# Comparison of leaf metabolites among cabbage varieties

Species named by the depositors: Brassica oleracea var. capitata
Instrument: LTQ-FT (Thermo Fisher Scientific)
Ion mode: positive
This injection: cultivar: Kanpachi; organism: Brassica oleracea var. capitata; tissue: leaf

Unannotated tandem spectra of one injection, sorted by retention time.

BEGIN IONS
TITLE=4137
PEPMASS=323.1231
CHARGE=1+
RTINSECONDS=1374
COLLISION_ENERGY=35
305.9872 100
END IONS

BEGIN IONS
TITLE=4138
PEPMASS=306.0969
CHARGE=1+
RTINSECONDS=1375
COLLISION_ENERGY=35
130.0888 100
END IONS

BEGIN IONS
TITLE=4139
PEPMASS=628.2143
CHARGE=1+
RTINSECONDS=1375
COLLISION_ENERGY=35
195.2009 19
289.0740 24
294.0986 31
366.0140 9
381.8474 18
395.0269 16
397.3782 7
413.4681 22
414.3188 35
415.2908 66
416.2368 29
417.2508 9
437.2168 9
441.9862 7
463.5291 12
473.4537 9
499.0274 9
517.6541 7
567.9410 10
592.2477 7
595.0678 9
596.3774 19
597.1402 7
608.5003 18
609.3384 100
610.2137 61
611.5961 31
615.2318 19
END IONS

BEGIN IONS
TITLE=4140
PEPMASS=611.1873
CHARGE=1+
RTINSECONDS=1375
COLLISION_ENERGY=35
195.1043 13
196.1413 5
236.1555 3
237.1903 3
337.2571 2
349.3538 2
365.2501 6
366.2613 7
367.2964 3
368.3103 6
369.2315 9
370.2249 4
381.1364 2
397.2479 46
398.2917 92
399.2549 12
414.3082 2
434.3053 3
435.2468 2
436.1893 7
437.2071 12
448.2523 42
449.2516 100
450.3550 16
578.2674 28
579.3530 7
592.3611 2
593.3550 4
END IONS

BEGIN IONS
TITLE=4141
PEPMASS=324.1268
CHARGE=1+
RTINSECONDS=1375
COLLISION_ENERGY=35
212.0432 2
268.2947 55
307.1487 100
END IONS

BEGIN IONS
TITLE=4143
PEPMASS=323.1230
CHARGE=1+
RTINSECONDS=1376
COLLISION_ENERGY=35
305.9620 100
END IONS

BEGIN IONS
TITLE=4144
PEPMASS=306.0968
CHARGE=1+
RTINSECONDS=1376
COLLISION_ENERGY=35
130.0670 100
END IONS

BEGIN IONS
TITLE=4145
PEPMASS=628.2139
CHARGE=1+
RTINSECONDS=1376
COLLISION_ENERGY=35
197.1396 12
203.8748 10
271.1818 9
272.9400 6
291.2731 13
295.2191 6
334.3236 8
383.1905 17
394.7273 19
395.7310 25
397.3840 13
398.2546 18
414.1711 45
415.2484 45
435.3248 10
436.2794 9
440.3738 6
441.8596 14
451.9036 22
466.2692 16
480.4040 7
499.0697 23
524.3717 6
531.2912 8
556.1855 8
595.2759 31
609.4550 100
610.5919 63
END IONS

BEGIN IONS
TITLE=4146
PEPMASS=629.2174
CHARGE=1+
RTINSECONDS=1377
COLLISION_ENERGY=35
231.0184 18
270.1878 14
365.0615 46
384.3008 15
397.6606 29
415.2134 64
416.1687 48
417.3484 15
436.3441 17
440.0381 23
442.3019 29
450.7023 100
453.2189 16
463.0787 39
479.2080 27
485.3115 26
538.6697 31
543.6263 48
547.9779 57
557.2015 34
570.5589 51
573.3966 84
578.5864 27
595.9302 47
597.3005 28
610.1609 61
611.4164 68
612.1616 52
END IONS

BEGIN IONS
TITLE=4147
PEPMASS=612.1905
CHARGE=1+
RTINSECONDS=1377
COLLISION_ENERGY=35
174.1803 3
195.0362 10
196.1451 7
197.2462 4
236.2291 5
237.1606 5
365.2408 7
366.3009 7
367.2580 8
368.2184 6
369.1758 7
370.2401 8
397.2347 29
398.2714 65
399.2996 76
400.3213 13
406.1649 4
436.3235 6
437.1968 9
438.1537 12
448.3885 24
449.1791 60
450.1946 100
451.3268 20
578.0655 3
579.2537 36
580.2635 9
594.1810 6
END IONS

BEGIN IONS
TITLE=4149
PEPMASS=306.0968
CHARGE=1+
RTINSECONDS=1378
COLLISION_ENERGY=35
130.1162 100
END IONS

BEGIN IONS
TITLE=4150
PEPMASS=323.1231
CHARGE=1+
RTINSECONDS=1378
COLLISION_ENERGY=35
306.0621 100
END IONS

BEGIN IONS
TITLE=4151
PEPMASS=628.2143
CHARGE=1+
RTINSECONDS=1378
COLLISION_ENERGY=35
233.1534 5
271.1090 5
300.1333 6
375.2620 6
382.8292 32
383.4479 21
396.4463 21
397.2969 28
399.4879 6
414.4556 9
415.2322 42
416.3547 14
442.0585 5
450.3721 6
452.0125 9
498.9210 8
515.3304 5
518.0875 5
530.3458 7
532.3343 6
540.5356 9
559.4166 5
585.0920 4
594.6345 12
596.0286 4
602.7621 4
609.3912 100
610.4053 86
END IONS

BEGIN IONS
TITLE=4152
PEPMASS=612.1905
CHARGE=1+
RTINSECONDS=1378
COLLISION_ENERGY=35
195.1724 9
196.1570 5
197.2428 4
236.1705 6
237.2010 5
365.1821 5
366.2202 9
367.1558 8
368.3605 6
369.3373 6
370.2236 9
382.4034 3
397.2134 33
398.2625 63
399.2600 75
400.3686 12
436.2675 4
437.1710 11
438.1967 12
439.1443 3
448.2181 13
449.2433 51
450.2443 100
451.3591 12
578.6493 6
579.2929 33
580.3957 6
594.2398 6
END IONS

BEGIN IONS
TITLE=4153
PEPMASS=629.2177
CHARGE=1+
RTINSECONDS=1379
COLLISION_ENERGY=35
270.2157 17
295.1372 10
309.2259 15
329.2838 19
372.7894 8
383.4125 10
411.3558 17
415.1251 13
417.1251 8
421.2958 10
462.4387 17
482.6968 11
508.0879 10
523.5481 32
531.4359 21
538.8992 32
547.7584 8
555.5143 11
560.6735 12
568.4407 29
582.7131 26
584.1552 11
596.8237 46
609.5842 34
610.6192 91
611.4131 100
612.5018 8
619.1943 14
END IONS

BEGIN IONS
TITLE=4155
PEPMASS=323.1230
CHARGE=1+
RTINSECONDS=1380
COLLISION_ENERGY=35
306.0186 100
END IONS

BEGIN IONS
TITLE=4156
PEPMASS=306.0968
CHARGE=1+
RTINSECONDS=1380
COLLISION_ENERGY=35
130.0934 100
END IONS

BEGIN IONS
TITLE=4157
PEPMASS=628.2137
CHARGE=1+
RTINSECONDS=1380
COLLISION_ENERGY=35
342.2131 5
354.0274 4
374.8541 4
396.2274 15
397.2495 5
412.9489 7
414.1097 14
415.3231 37
417.1734 16
437.0073 4
441.8496 8
443.1977 6
447.8791 5
451.0478 18
452.3007 4
453.0616 13
462.0539 5
463.2592 3
466.6989 9
475.2964 5
482.1000 4
514.5845 4
546.1879 15
553.1570 15
593.0953 5
595.4133 15
609.4037 100
610.3173 22
END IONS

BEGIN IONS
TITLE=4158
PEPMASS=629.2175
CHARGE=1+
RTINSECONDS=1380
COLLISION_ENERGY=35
221.1834 9
232.0848 13
234.2877 13
339.2944 12
356.0804 18
382.9624 18
413.2682 18
414.1417 14
416.3038 56
447.1807 15
448.1398 26
452.1860 12
453.2972 24
469.3379 18
479.1379 21
480.1238 11
490.2571 36
514.6102 23
531.4536 19
539.1938 18
542.9786 22
548.6163 55
573.2001 37
583.4196 19
584.7953 28
596.5223 20
610.4397 100
612.2433 50
END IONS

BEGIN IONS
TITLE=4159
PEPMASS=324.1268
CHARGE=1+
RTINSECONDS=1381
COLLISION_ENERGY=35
212.1529 3
268.2374 81
307.0512 100
END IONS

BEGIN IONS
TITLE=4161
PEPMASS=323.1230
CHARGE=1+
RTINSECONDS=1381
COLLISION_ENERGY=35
306.1011 100
END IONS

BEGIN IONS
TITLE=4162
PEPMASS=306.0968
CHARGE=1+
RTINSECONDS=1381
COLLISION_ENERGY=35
130.0459 100
END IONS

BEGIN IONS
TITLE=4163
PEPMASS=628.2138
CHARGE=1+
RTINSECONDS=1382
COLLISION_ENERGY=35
217.8667 2
237.2836 3
340.0666 4
381.3894 3
383.2014 6
386.0787 7
396.4091 4
397.3013 5
413.1302 9
414.4445 15
415.2913 28
416.2155 6
437.1431 7
441.8854 4
479.1021 5
546.6620 7
547.2838 13
570.2307 3
572.6863 10
577.8962 3
579.3151 3
582.1467 4
583.0556 3
595.3285 14
596.1187 10
609.2906 100
610.2355 64
611.2792 3
END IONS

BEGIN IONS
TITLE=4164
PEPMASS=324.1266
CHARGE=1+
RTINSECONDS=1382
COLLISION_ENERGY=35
212.1914 3
268.2716 100
306.9037 53
END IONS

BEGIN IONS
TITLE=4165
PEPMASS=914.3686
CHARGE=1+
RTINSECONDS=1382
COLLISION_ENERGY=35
344.3140 10
415.3669 28
467.3931 19
475.1087 9
480.1293 12
490.1121 18
546.0345 12
553.3336 6
553.9657 16
555.1796 8
562.2690 30
568.5454 20
569.1948 23
611.5046 20
652.3029 16
653.6367 44
702.4686 42
734.3859 6
738.2227 83
779.5485 52
798.1377 6
825.8342 45
827.1507 15
878.1295 27
896.2924 100
END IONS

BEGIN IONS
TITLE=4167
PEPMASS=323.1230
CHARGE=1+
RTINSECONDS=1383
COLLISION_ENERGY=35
305.9922 100
END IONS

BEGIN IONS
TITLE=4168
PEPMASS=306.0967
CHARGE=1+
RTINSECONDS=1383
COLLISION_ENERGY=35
130.1170 100
END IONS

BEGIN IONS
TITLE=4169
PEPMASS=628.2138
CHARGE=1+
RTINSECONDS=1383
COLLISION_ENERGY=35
231.1431 3
289.3413 3
329.2183 4
340.0168 3
371.2907 3
381.4066 3
382.3546 5
383.2686 10
396.2811 4
397.1577 3
399.4463 5
413.3309 6
414.3382 18
415.2646 41
416.2120 4
430.2234 8
448.1444 3
452.3049 5
462.8589 3
465.7722 6
484.5843 4
486.9400 4
511.4741 3
567.3023 4
595.3370 8
609.3381 100
610.2853 55
611.7103 4
END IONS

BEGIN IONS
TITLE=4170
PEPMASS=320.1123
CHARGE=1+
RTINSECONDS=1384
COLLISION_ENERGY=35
130.0745 32
242.1047 69
254.1318 7
260.1343 49
270.1608 2
272.0919 8
284.1222 4
302.0769 100
END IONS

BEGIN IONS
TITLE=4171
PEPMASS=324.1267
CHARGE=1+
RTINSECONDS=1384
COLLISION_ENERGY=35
212.1315 2
268.1648 100
306.0179 2
307.0739 1
END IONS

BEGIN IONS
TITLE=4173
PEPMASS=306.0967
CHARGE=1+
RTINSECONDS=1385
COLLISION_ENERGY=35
130.1439 100
END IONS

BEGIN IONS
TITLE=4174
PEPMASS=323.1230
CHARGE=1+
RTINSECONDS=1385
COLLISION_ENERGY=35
306.0063 100
END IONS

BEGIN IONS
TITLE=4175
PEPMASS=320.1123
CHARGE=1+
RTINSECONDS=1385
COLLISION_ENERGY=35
130.1100 34
242.1240 72
254.2118 10
259.9771 57
270.1184 2
272.1717 11
284.0847 4
302.1505 100
END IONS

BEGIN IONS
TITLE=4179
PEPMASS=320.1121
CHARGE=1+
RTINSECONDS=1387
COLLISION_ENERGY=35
242.1311 75
254.0901 9
260.0087 51
270.1028 2
272.1751 8
284.0782 5
302.0784 100
END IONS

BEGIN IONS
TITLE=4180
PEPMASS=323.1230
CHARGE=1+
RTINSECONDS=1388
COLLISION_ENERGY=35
130.1665 1
282.0079 1
305.9990 100
306.8306 1
END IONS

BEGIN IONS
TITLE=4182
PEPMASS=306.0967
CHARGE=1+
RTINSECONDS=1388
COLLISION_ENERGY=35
130.1065 100
END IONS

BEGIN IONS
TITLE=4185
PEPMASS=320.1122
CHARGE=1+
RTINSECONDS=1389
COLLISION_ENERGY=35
242.1015 70
254.1573 7
260.0934 53
270.1072 2
272.0493 8
284.0671 4
302.0787 100
END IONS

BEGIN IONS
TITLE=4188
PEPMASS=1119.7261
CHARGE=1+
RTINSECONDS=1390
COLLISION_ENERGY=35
486.2152 14
534.9106 44
696.9288 100
899.2000 11
921.2731 18
956.7808 24
957.8441 23
1055.2596 22
1070.1309 76
1098.8545 36
1101.5522 54
END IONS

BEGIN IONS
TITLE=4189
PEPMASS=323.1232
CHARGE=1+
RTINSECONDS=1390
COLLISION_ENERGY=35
130.0684 1
285.7230 1
305.3083 9
306.0011 100
307.0362 2
END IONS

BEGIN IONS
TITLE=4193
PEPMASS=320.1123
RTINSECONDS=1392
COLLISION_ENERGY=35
242.1087 83
254.1094 10
260.0500 59
270.1214 2
272.1677 8
284.1354 4
302.0319 100
END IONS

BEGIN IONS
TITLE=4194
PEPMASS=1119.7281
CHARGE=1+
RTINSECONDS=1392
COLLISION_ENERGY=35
340.2310 15
507.3407 42
629.0180 23
641.1157 11
787.5198 8
795.1895 57
822.4343 76
850.1995 16
910.4353 14
939.4556 37
957.5288 13
1002.7599 46
1101.5479 100
END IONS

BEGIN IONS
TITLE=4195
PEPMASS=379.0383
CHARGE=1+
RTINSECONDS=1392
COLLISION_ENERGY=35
310.0029 31
310.9716 100
END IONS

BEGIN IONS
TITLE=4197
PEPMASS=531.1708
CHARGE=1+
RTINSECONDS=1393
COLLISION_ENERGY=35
175.1119 14
207.0510 94
225.1376 3
263.1797 2
291.1075 3
333.2323 1
351.1165 40
368.9820 100
END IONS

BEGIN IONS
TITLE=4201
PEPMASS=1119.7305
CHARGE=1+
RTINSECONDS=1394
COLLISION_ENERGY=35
491.2142 15
723.5756 98
767.7957 73
795.1600 100
863.5989 19
927.8744 62
957.2393 45
1054.9994 27
END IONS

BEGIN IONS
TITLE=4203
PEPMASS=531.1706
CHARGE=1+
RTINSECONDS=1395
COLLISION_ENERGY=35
175.0848 15
207.1059 100
225.0441 2
291.1393 4
351.0535 35
368.9851 93
END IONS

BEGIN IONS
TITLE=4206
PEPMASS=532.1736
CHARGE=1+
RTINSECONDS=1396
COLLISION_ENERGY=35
175.1532 8
176.1472 3
207.1121 84
208.1680 57
225.0890 2
226.1983 1
291.0534 1
292.0346 2
334.0823 1
351.0385 16
352.0426 35
369.1418 40
370.0849 100
END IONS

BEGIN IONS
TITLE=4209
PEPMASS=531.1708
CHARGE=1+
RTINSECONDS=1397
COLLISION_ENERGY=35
175.1586 14
207.0878 97
225.0250 2
291.0942 3
351.0895 39
369.0479 100
END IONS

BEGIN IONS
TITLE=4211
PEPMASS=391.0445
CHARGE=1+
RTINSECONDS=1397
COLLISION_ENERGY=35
130.1118 100
149.1801 6
162.1193 39
182.1991 1
278.8766 3
310.7486 82
373.2096 2
374.2718 2
END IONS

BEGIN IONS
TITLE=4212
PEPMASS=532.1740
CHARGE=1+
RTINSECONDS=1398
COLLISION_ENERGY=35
174.9725 10
176.0829 4
207.0787 75
208.1702 56
225.1571 1
225.9733 1
245.2081 1
291.1799 1
292.1863 3
333.1014 1
351.0091 14
352.1317 27
369.0254 42
370.0179 100
END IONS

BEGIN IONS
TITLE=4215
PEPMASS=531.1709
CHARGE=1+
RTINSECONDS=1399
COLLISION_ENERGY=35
175.1267 16
207.1311 100
225.0981 2
291.1655 4
333.0679 1
351.0159 35
369.0377 100
END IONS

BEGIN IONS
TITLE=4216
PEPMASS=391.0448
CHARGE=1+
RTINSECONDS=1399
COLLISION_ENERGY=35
118.0356 3
149.1549 14
162.0601 64
167.0957 2
182.1691 2
245.2740 3
260.9941 1
278.8741 4
309.0877 2
310.2350 19
310.9420 100
372.8494 1
374.1486 3
END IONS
